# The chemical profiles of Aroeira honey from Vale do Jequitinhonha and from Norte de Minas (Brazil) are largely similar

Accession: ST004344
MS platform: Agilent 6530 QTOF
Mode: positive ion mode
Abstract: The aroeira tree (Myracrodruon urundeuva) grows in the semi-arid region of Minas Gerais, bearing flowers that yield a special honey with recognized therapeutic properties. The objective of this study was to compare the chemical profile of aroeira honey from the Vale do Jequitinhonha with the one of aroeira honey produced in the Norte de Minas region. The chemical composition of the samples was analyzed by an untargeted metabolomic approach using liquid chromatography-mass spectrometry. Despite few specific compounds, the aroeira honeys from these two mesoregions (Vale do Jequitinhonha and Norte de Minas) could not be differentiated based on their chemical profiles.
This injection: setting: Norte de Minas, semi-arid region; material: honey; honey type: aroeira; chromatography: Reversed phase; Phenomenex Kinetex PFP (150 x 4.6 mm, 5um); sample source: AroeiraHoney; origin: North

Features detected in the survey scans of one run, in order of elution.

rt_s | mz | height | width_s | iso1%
330 | 219.048 | 1.6e3 | 16 | -
330 | 136.063 | 1.4e3 | 4 | -
330 | 179.071 | 1.0e3 | 19 | -
331 | 114.949 | 1.2e3 | 3 | -
331 | 331.100 | 1.1e3 | 5 | -
331 | 115.038 | 1.2e3 | 4 | -
332 | 122.056 | 1.2e3 | 7 | -
332 | 306.084 | 1.1e3 | 4 | -
332 | 291.072 | 1.4e3 | 6 | -
332 | 110.035 | 1.2e3 | 8 | -
332 | 216.124 | 1.2e3 | 12 | -
332 | 129.101 | 1.1e3 | 5 | -
333 | 441.298 | 1.4e3 | 17 | -
333 | 306.080 | 1.3e3 | 4 | -
333 | 134.940 | 1.1e3 | 4 | -
334 | 159.026 | 1.4e3 | 6 | -
334 | 240.943 | 2.4e3 | 49 | -
335 | 170.997 | 1.3e3 | 15 | -
335 | 142.086 | 1.0e3 | 6 | -
336 | 109.944 | 1.7e3 | 2 | -
336 | 126.949 | 1.2e3 | 34 | -
336 | 103.054 | 1.1e3 | 6 | -
336 | 122.097 | 3.9e3 | 3 | -
336 | 162.104 | 3.3e3 | 5 | -
336 | 144.102 | 1.3e3 | 9 | -
336 | 579.295 | 1.1e3 | 3 | -
337 | 121.030 | 3.1e3 | 6 | -
337 | 145.051 | 1.2e3 | 14 | -
337 | 122.065 | 1.1e3 | 3 | -
337 | 126.969 | 1.1e3 | 16 | -
337 | 105.034 | 1.1e3 | 19 | -
337 | 273.185 | 1.1e3 | 9 | -
337 | 129.021 | 1.1e3 | 8 | -
337 | 154.973 | 1.1e3 | 4 | -
337 | 279.160 | 1.7e3 | 42 | -
337 | 382.146 | 1.0e3 | 8 | -
337 | 273.181 | 9.8e2 | 11 | -
338 | 315.159 | 2.1e3 | 10 | -
338 | 365.107 | 1.3e3 | 14 | -
338 | 153.067 | 1.1e3 | 4 | -
338 | 315.155 | 1.7e3 | 14 | -
338 | 321.106 | 1.4e3 | 5 | -
338 | 389.053 | 1.3e3 | 6 | -
338 | 144.066 | 1.2e3 | 6 | -
338 | 307.048 | 9.9e2 | 7 | -
338 | 236.148 | 9.9e2 | 7 | -
339 | 329.172 | 1.9e3 | 18 | -
339 | 343.024 | 1.8e3 | 6 | -
339 | 327.052 | 1.6e3 | 5 | -
339 | 140.958 | 1.4e3 | 20 | -
339 | 943.990 | 1.3e3 | 10 | -
339 | 252.123 | 1.2e3 | 4 | -
339 | 129.055 | 9.9e2 | 4 | -
339 | 291.081 | 1.7e3 | 3 | -
339 | 313.175 | 9.8e2 | 5 | -
340 | 146.061 | 3.9e3 | 6 | -
340 | 315.106 | 2.6e3 | 5 | -
340 | 297.240 | 1.9e3 | 22 | -
340 | 236.151 | 1.3e3 | 8 | -
340 | 322.139 | 1.2e3 | 4 | -
340 | 339.153 | 1.2e3 | 5 | -
340 | 320.112 | 1.1e3 | 7 | -
340 | 338.085 | 1.0e3 | 7 | -
340 | 123.118 | 9.8e2 | 15 | -
341 | 166.960 | 1.5e3 | 14 | -
341 | 129.102 | 9.9e2 | 22 | -
342 | 152.982 | 1.7e3 | 30 | -
342 | 231.078 | 1.7e3 | 6 | -
342 | 124.991 | 1.1e3 | 15 | -
343 | 161.061 | 2.0e3 | 52 | -
343 | 130.065 | 1.4e3 | 5 | -
343 | 430.155 | 1.1e3 | 5 | -
343 | 172.134 | 4.0e3 | 5 | 19
343 | 167.034 | 1.5e3 | 39 | -
343 | 353.302 | 1.3e3 | 51 | -
344 | 109.944 | 1.2e3 | 4 | -
344 | 479.393 | 1.1e3 | 4 | -
344 | 149.056 | 1.7e3 | 8 | -
344 | 134.942 | 1.1e3 | 53 | -
344 | 255.268 | 1.1e3 | 13 | -
344 | 241.027 | 1.0e3 | 4 | -
345 | 246.078 | 1.9e3 | 5 | -
345 | 133.066 | 1.0e3 | 13 | -
345 | 383.145 | 2.8e3 | 7 | 28
345 | 478.390 | 2.3e3 | 6 | -
345 | 139.007 | 1.4e3 | 5 | -
346 | 157.008 | 1.3e3 | 18 | -
346 | 270.134 | 1.3e3 | 5 | -
347 | 124.962 | 1.1e3 | 5 | -
347 | 102.128 | 2.5e3 | 16 | -
347 | 273.096 | 1.4e3 | 8 | -
347 | 136.062 | 1.2e3 | 5 | -
348 | 133.064 | 1.1e3 | 6 | -
349 | 341.266 | 9.9e2 | 7 | -
349 | 128.951 | 3.6e3 | 129 | -
349 | 234.155 | 1.2e3 | 7 | -
349 | 144.982 | 1.0e3 | 3 | -
350 | 140.072 | 2.4e3 | 7 | -
350 | 124.040 | 1.4e3 | 12 | -
350 | 126.967 | 1.4e3 | 15 | -
